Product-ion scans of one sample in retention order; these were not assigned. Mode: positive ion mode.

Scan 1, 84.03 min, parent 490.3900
391.3237 : 807 / 427.3807 : 125 / 432.3411 : 135 / 433.4226 : 124 /
445.4163 : 490 / 450.1156 : 128 / 454.5448 : 145 / 455.3636 : 210 /
472.4356 : 999 / 473.3204 : 783

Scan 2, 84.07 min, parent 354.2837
103.0742 : 999 / 175.0686 : 709 / 336.3799 : 59 / 337.2187 : 273

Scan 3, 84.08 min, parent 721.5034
100.1113 : 96 / 118.8724 : 57 / 123.0405 : 64 / 181.0825 : 98 /
184.0723 : 999 / 185.0754 : 97 / 239.1253 : 80 / 255.1167 : 64 /
311.1794 : 58 / 703.5751 : 58

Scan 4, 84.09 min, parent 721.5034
183.9982 : 235 / 533.4922 : 130 / 535.3782 : 131 / 591.3882 : 218 /
633.4695 : 183 / 647.5253 : 181 / 661.5562 : 814 / 663.6799 : 218 /
703.4940 : 999 / 704.6637 : 264

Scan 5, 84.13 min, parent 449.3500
99.0666 : 249 / 141.0997 : 845 / 142.0617 : 646 / 289.1669 : 515 /
290.1931 : 999 / 291.1241 : 957 / 308.2449 : 304 / 309.1652 : 472 /
389.2164 : 391 / 431.3642 : 848

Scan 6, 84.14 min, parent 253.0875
100.1118 : 66 / 108.9261 : 674 / 116.9676 : 89 / 126.9365 : 138 /
132.9624 : 224 / 150.9727 : 59 / 168.9832 : 999 / 179.0670 : 59 /
195.0348 : 53 / 211.0297 : 203

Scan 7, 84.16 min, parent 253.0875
123.1426 : 39 / 165.1376 : 44 / 169.0000 : 88 / 192.9678 : 160 /
195.0714 : 140 / 197.2073 : 43 / 207.2602 : 84 / 211.0115 : 999 /
217.2657 : 133 / 235.1355 : 622

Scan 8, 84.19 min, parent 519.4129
327.2272 : 123 / 431.2473 : 131 / 445.3319 : 251 / 459.2988 : 351 /
461.4123 : 234 / 483.4252 : 138 / 501.4693 : 999 / 502.3768 : 193 /
503.2193 : 125 / 519.4108 : 535

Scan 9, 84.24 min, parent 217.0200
155.0485 : 600 / 157.0665 : 478 / 158.0721 : 199 / 161.0878 : 72 /
173.1332 : 626 / 175.0641 : 225 / 175.9335 : 579 / 189.1690 : 136 /
199.1267 : 999 / 200.1648 : 191

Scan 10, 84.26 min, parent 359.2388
123.0823 : 177 / 197.0733 : 162 / 255.2116 : 161 / 271.1235 : 250 /
285.2472 : 205 / 299.1880 : 360 / 317.1296 : 137 / 323.3187 : 154 /
341.3254 : 999 / 342.1826 : 512

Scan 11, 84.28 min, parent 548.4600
306.2272 : 135 / 448.4048 : 168 / 449.4390 : 248 / 475.4277 : 131 /
488.2452 : 368 / 490.2627 : 248 / 491.2906 : 170 / 529.6831 : 144 /
530.4354 : 999 / 531.3304 : 442

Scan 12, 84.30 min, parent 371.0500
129.0013 : 332 / 147.0169 : 259 / 195.0675 : 200 / 241.1598 : 289 /
259.1673 : 999 / 268.2691 : 138 / 329.0382 : 754 / 352.3146 : 160 /
353.2623 : 406 / 355.0542 : 893

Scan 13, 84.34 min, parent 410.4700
216.9436 : 555 / 350.2300 : 465 / 351.0621 : 128 / 352.0990 : 145 /
365.3035 : 142 / 369.1511 : 115 / 374.3047 : 114 / 375.2600 : 114 /
392.3214 : 999 / 393.2951 : 538

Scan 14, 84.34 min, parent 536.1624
149.0441 : 563 / 167.0544 : 132 / 221.0829 : 121 / 223.0623 : 93 /
281.0497 : 733 / 299.0602 : 999 / 341.0161 : 106 / 344.9744 : 245 /
359.0269 : 153 / 415.0344 : 399

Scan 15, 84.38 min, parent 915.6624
469.3365 : 999 / 470.0336 : 26 / 830.7239 : 25 / 854.9613 : 37 /
855.8898 : 83 / 857.9106 : 36 / 879.8230 : 39 / 896.8794 : 53 /
897.8776 : 163 / 899.0667 : 32

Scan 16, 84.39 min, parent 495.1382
217.0166 : 24 / 259.0638 : 999 / 327.0771 : 50 / 383.1389 : 195 /
439.2014 : 272

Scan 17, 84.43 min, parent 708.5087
448.8033 : 183 / 495.2633 : 686 / 514.8860 : 276 / 516.9021 : 107 /
540.8834 : 126 / 542.8811 : 141 / 551.3254 : 999 / 607.3878 : 664 /
622.8049 : 188 / 663.4495 : 161

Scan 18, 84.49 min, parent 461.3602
100.1119 : 67 / 149.0224 : 999 / 167.0349 : 30 / 181.0812 : 35 /
195.0973 : 46 / 255.1185 : 116 / 269.1337 : 50 / 329.1545 : 46 /
387.1681 : 79 / 461.3541 : 138

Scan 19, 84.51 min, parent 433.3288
85.1029 : 322 / 127.0451 : 628 / 141.0457 : 610 / 148.9418 : 238 /
275.0763 : 999 / 289.1147 : 929 / 293.1695 : 261 / 307.1816 : 264 /
320.9265 : 613 / 322.8445 : 419

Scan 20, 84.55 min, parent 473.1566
103.0749 : 113 / 116.9675 : 155 / 123.0415 : 57 / 195.0350 : 999 /
237.0816 : 370 / 267.1178 : 74 / 296.9403 : 56 / 341.1565 : 52 /
361.1551 : 89 / 417.2173 : 104

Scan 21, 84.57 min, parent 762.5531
100.1118 : 999 / 184.0723 : 827 / 185.0762 : 36 / 495.2637 : 78 /
551.3257 : 152 / 607.3878 : 111 / 663.4467 : 29

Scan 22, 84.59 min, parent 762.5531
183.9802 : 154 / 506.2379 : 21 / 577.6447 : 28 / 607.3945 : 115 /
663.4520 : 999 / 702.6748 : 25 / 744.6617 : 71 / 745.7184 : 30

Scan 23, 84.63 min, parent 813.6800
184.0304 : 999 / 628.7056 : 183 / 673.6840 : 51 / 726.7147 : 34 /
739.5997 : 39 / 753.6571 : 69 / 754.7311 : 113 / 755.8923 : 81 /
795.0748 : 74 / 795.7971 : 387

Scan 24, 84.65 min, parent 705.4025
184.0616 : 33 / 259.0165 : 460 / 469.3245 : 999 / 575.4357 : 34 /
579.5208 : 105 / 645.6138 : 85 / 647.6221 : 45 / 686.6924 : 35 /
687.6537 : 157 / 688.5295 : 35

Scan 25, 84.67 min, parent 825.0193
537.5593 : 118 / 551.5142 : 459 / 552.2649 : 72 / 565.6450 : 80 /
631.1243 : 370 / 765.6327 : 455 / 766.9210 : 999 / 767.5674 : 72 /
806.7703 : 161 / 807.7230 : 202

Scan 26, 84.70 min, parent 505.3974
417.3190 : 166 / 429.3811 : 115 / 431.2507 : 108 / 445.2874 : 195 /
447.3029 : 345 / 459.4059 : 175 / 469.3899 : 149 / 487.4072 : 999 /
488.5008 : 192 / 497.0909 : 193

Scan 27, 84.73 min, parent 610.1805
149.0439 : 167 / 221.0829 : 261 / 239.0935 : 141 / 281.0497 : 151 /
283.2619 : 105 / 285.0080 : 293 / 299.0600 : 197 / 355.0677 : 999 /
400.9828 : 112 / 415.0344 : 94

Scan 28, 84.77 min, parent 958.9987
711.6350 : 199 / 765.1316 : 252 / 797.0531 : 192 / 883.6469 : 209 /
898.8784 : 348 / 899.7649 : 329 / 900.9579 : 737 / 901.6360 : 188 /
941.1305 : 999 / 941.9460 : 438

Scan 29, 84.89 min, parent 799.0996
184.0330 : 178 / 429.1491 : 197 / 711.8412 : 167 / 738.9122 : 226 /
739.6327 : 979 / 740.6359 : 356 / 741.5265 : 258 / 755.5363 : 230 /
780.7426 : 705 / 781.6945 : 999

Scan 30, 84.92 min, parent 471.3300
270.2973 : 329 / 271.2721 : 313 / 281.1170 : 264 / 330.2189 : 182 /
331.2496 : 257 / 339.2165 : 188 / 411.3241 : 391 / 413.3487 : 283 /
453.4344 : 999 / 454.4547 : 221

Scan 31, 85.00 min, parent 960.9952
756.6667 : 151 / 786.6799 : 86 / 876.4584 : 94 / 900.7754 : 249 /
902.0808 : 76 / 903.0891 : 119 / 925.8654 : 340 / 943.0325 : 336 /
943.9611 : 999 / 960.9927 : 759

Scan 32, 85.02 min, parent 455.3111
315.1750 : 303 / 323.1417 : 250 / 325.0609 : 287 / 329.2250 : 281 /
367.2639 : 200 / 395.2056 : 553 / 397.0529 : 328 / 399.2552 : 204 /
437.2896 : 999 / 438.3095 : 360

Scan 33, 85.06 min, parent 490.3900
308.1944 : 130 / 391.2930 : 710 / 402.2014 : 151 / 416.3699 : 191 /
430.2844 : 466 / 445.3520 : 685 / 450.0558 : 209 / 455.2633 : 170 /
472.3527 : 999 / 473.3756 : 873

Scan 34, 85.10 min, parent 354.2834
103.0685 : 999 / 175.0706 : 716 / 337.2256 : 283

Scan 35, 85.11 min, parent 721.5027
100.1119 : 121 / 123.0408 : 92 / 184.0722 : 999 / 185.0750 : 132 /
193.0815 : 65 / 305.3310 : 53 / 393.8509 : 72 / 475.9048 : 71 /
517.2807 : 53 / 532.8986 : 56

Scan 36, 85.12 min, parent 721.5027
184.0497 : 360 / 533.4872 : 201 / 589.5029 : 236 / 591.4164 : 201 /
623.6772 : 513 / 647.5262 : 293 / 661.5510 : 999 / 702.9701 : 301 /
703.7307 : 903 / 704.6490 : 302

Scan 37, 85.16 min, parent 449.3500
99.0796 : 207 / 141.0469 : 608 / 142.0688 : 497 / 289.1035 : 364 /
290.1071 : 860 / 291.0979 : 999 / 308.2167 : 194 / 309.1555 : 358 /
389.2440 : 212 / 431.3698 : 706

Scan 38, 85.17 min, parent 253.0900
100.1118 : 65 / 108.9261 : 564 / 116.9675 : 65 / 126.9366 : 112 /
132.9624 : 208 / 150.9727 : 48 / 168.9833 : 999 / 179.0672 : 56 /
195.0354 : 53 / 211.0298 : 212

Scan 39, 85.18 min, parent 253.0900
123.0773 : 59 / 168.9871 : 99 / 179.0607 : 62 / 193.0595 : 185 /
194.9942 : 151 / 197.1222 : 58 / 207.2259 : 52 / 210.9914 : 999 /
217.1880 : 143 / 235.1865 : 723

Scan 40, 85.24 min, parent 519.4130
313.1767 : 130 / 445.3244 : 231 / 457.5000 : 84 / 459.2876 : 373 /
461.3654 : 209 / 473.4044 : 88 / 483.4710 : 86 / 501.4384 : 999 /
502.3294 : 200 / 503.2234 : 81

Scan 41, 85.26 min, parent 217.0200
155.0751 : 487 / 157.1092 : 766 / 158.0175 : 315 / 158.9998 : 144 /
173.0511 : 711 / 175.0679 : 342 / 176.0023 : 640 / 185.1008 : 134 /
189.1032 : 135 / 199.1106 : 999

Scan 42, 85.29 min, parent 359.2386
123.0922 : 198 / 197.0837 : 175 / 271.1844 : 197 / 299.1414 : 377 /
301.2494 : 168 / 313.3574 : 194 / 317.2407 : 224 / 323.3041 : 181 /
341.3001 : 999 / 342.2994 : 459

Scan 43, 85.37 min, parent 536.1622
149.0441 : 568 / 167.0546 : 133 / 221.0833 : 131 / 223.0623 : 104 /
281.0499 : 752 / 299.0604 : 999 / 341.0164 : 84 / 344.9746 : 236 /
359.0272 : 145 / 415.0348 : 402

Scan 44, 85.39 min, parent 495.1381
217.0170 : 21 / 259.0637 : 999 / 327.0766 : 27 / 383.1387 : 116 /
439.2013 : 224

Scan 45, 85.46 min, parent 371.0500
128.9803 : 326 / 146.9867 : 263 / 195.1095 : 156 / 241.0985 : 345 /
259.1112 : 999 / 268.2394 : 128 / 311.1762 : 144 / 329.0224 : 732 /
353.2127 : 525 / 355.0824 : 830

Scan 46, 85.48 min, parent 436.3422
100.0775 : 290 / 322.9074 : 50 / 324.9746 : 34 / 337.2616 : 39 /
376.3192 : 54 / 391.2838 : 999 / 401.3019 : 38 / 417.4123 : 35 /
418.3108 : 183 / 419.3878 : 100

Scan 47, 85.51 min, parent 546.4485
445.6838 : 24 / 447.2848 : 999 / 486.5313 : 60 / 487.5002 : 36 /
488.5031 : 25 / 502.0919 : 37 / 511.3181 : 65 / 528.4359 : 171 /
529.4103 : 319 / 537.8972 : 25

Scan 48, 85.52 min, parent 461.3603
100.1118 : 81 / 123.0413 : 50 / 123.1161 : 37 / 149.0224 : 999 /
181.0832 : 56 / 195.0996 : 56 / 255.1183 : 176 / 269.1362 : 44 /
329.1570 : 41 / 387.1657 : 58

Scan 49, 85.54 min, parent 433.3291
85.0847 : 397 / 127.0350 : 571 / 141.0158 : 659 / 275.0662 : 999 /
289.0736 : 994 / 293.0776 : 283 / 307.0554 : 248 / 320.8651 : 560 /
322.9004 : 416 / 415.3150 : 214

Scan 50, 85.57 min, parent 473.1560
103.0750 : 140 / 116.9675 : 153 / 195.0349 : 999 / 209.0774 : 56 /
237.0817 : 346 / 255.1180 : 94 / 296.9411 : 71 / 341.1590 : 60 /
361.1552 : 93 / 417.2172 : 108

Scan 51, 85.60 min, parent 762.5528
100.1118 : 999 / 184.0724 : 819 / 185.0761 : 37 / 495.2632 : 70 /
551.3256 : 145 / 607.3888 : 104 / 663.4490 : 24

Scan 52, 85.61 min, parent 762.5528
183.9660 : 159 / 577.6783 : 29 / 607.4548 : 102 / 663.4835 : 999 /
664.2338 : 50 / 702.5686 : 29 / 744.6730 : 64 / 745.6956 : 30

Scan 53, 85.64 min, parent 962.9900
618.7067 : 187 / 727.5688 : 192 / 851.4523 : 155 / 902.6321 : 284 /
904.9718 : 624 / 927.9252 : 467 / 928.8215 : 172 / 930.6455 : 168 /
944.9891 : 763 / 945.9384 : 999

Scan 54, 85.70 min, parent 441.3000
269.1929 : 290 / 283.2432 : 274 / 309.0806 : 160 / 311.1218 : 153 /
315.1356 : 277 / 381.2500 : 477 / 383.2010 : 179 / 423.3210 : 743 /
424.3533 : 299 / 441.2977 : 999

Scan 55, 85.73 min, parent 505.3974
311.2340 : 181 / 417.3408 : 115 / 431.2292 : 130 / 445.3557 : 341 /
447.1678 : 424 / 460.3444 : 99 / 469.3294 : 105 / 487.4405 : 999 /
488.4474 : 300 / 496.9296 : 112

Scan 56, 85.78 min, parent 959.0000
812.9813 : 275 / 844.7468 : 320 / 858.9114 : 202 / 885.1680 : 221 /
897.8109 : 209 / 898.9749 : 439 / 901.1069 : 999 / 911.2041 : 307 /
940.9841 : 932 / 941.9086 : 250

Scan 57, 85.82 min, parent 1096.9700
801.3654 : 53 / 902.9921 : 834 / 967.1687 : 62 / 1011.7332 : 58 /
1037.2660 : 129 / 1052.4047 : 69 / 1053.3882 : 83 / 1061.0743 : 100 /
1078.9698 : 999 / 1079.9183 : 133

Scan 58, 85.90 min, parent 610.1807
149.0441 : 157 / 221.0831 : 291 / 239.0936 : 145 / 281.0499 : 141 /
283.2621 : 102 / 285.0083 : 291 / 299.0603 : 196 / 355.0680 : 999 /
400.9825 : 115 / 415.0349 : 95

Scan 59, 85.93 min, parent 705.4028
123.0412 : 149 / 181.0828 : 137 / 184.0722 : 487 / 255.1193 : 119 /
259.0632 : 999 / 297.1640 : 79 / 327.0772 : 119 / 453.2161 : 123 /
469.3259 : 179 / 579.3549 : 86

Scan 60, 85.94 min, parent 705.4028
183.9589 : 33 / 258.9983 : 614 / 469.3379 : 999 / 470.0465 : 60 /
575.3866 : 30 / 579.3839 : 60 / 645.5930 : 118 / 647.4747 : 39 /
686.8362 : 43 / 687.6594 : 167

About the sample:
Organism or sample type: Mus musculus
Instrument: LTQ Orbitrap Velos
Study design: Mouse lungs were collected after infection with wild-type H7N9 influenza virus, mutant H7N9 viruses or mock inoculum. Lipidomics was measured at 1, 2, 4 and 7 days post infection to follow the host lipid response over time.
Sample: method: lipidomics LC-MS/MS positive mode, LTQ Orbitrap Velos; time: 1 days; material: lung
Title: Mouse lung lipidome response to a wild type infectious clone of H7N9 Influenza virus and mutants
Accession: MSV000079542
